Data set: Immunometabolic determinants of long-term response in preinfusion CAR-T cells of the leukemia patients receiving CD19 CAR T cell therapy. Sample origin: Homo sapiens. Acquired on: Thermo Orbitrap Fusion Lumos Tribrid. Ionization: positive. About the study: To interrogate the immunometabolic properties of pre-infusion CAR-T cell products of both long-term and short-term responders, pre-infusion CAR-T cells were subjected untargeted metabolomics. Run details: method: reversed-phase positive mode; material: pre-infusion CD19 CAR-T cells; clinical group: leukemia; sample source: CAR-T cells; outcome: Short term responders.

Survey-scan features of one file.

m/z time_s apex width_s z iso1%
230.9807 179 1.4e5 60 - -
127.0753 181 5.0e5 47 - -
123.1168 181 4.2e5 2 - -
178.2830 181 2.7e5 4 - -
114.0549 182 8.0e5 4 - -
131.0522 182 3.3e5 3 - -
159.0652 182 2.8e5 6 - -
165.1274 182 2.0e5 148 - -
113.1072 183 9.0e5 8 - -
116.9662 183 5.2e5 8 - -
115.0865 185 8.7e5 7 - -
145.0680 185 4.6e5 18 - -
163.9402 185 3.4e5 5 - -
122.0964 186 5.4e5 8 - -
307.0834 186 4.8e5 7 - -
178.2859 187 3.4e5 14 - -
120.0236 187 2.0e5 5 - -
107.9504 187 1.7e5 8 - -
115.0752 187 4.9e5 3 - -
156.1019 187 1.4e5 36 - -
113.1072 188 1.1e6 4 - -
129.1022 188 6.7e5 5 - -
391.1095 188 1.5e5 56 - -
123.1168 189 5.8e5 8 - -
520.1393 189 5.3e5 178 - -
341.0523 189 1.7e5 30 - -
114.0549 190 9.3e5 10 - -
115.0865 190 7.4e5 7 - -
129.1274 190 3.5e5 110 - -
376.0957 190 2.1e5 27 - -
371.0657 190 1.6e5 15 - -
202.0888 190 2.2e5 34 - -
167.0451 190 1.4e5 18 - -
132.1019 191 1.1e6 4 1 7
136.9531 191 2.8e5 5 - -
177.9561 191 2.4e5 6 - -
134.9868 191 2.2e5 4 - -
106.9919 191 2.0e5 5 - -
102.9703 191 1.9e5 13 - -
176.9807 191 1.7e5 19 - -
287.0070 191 1.7e5 23 - -
164.9481 191 1.7e5 16 - -
113.0345 192 1.1e6 5 - -
109.1011 192 8.1e5 7 - -
128.0706 192 4.6e5 64 - -
137.0709 192 3.5e5 44 - -
142.0863 192 2.4e5 14 - -
186.0763 192 2.0e5 11 - -
199.0714 192 1.4e5 20 - -
397.1582 193 8.2e5 4 - -
223.0510 193 1.4e5 52 - -
114.0549 194 1.1e6 2 - -
115.0865 194 8.0e5 4 - -
113.0709 194 7.1e5 25 - -
113.0596 194 5.3e5 43 - -
131.0523 194 4.0e5 10 - -
188.0817 196 1.6e5 6 - -
110.0600 196 5.2e5 22 - -
124.0757 196 5.0e5 3 - -
113.0345 197 1.1e6 4 - -
125.0363 197 1.1e6 9 1 11
114.0549 197 1.0e6 45 - -
126.0549 197 9.9e5 49 - -
129.1022 197 7.5e5 11 - -
329.0053 197 6.7e5 229 - -
132.0655 197 6.3e5 75 - -
123.1168 197 6.0e5 33 - -
145.0680 197 5.3e5 54 - -
138.0549 197 4.6e5 141 - -
131.0523 197 4.0e5 6 - -
183.0766 197 3.9e5 176 - -
141.1274 197 3.8e5 147 - -
266.9984 197 2.7e5 19 - -
138.0660 197 2.4e5 6 - -
112.0756 197 2.1e5 143 - -
102.0550 197 1.9e5 151 - -
229.0016 197 8.0e5 120 - -
109.1011 197 6.9e5 18 - -
371.1236 197 5.3e5 46 - -
431.0860 197 1.9e5 4 - -
268.9784 198 9.9e5 53 - -
237.2214 199 1.4e5 54 - -
577.1266 200 2.1e5 2 1 59
504.1082 200 2.0e5 31 - -
113.1073 200 1.0e6 12 - -
221.0846 200 1.7e5 8 - -
215.1391 200 1.4e5 128 - -
113.0345 201 9.4e5 6 - -
115.0865 201 8.5e5 7 - -
129.1022 201 7.8e5 8 - -
122.0964 201 5.6e5 4 - -
184.9694 201 2.1e5 11 - -
143.1179 201 1.9e5 23 - -
174.1318 201 1.5e5 51 - -
178.2833 201 3.5e5 5 - -
107.9504 201 1.7e5 2 - -
213.9226 201 1.6e5 3 - -
358.0676 203 1.2e6 175 - -
430.0893 203 2.6e5 33 - -
355.0958 203 2.0e5 70 - -
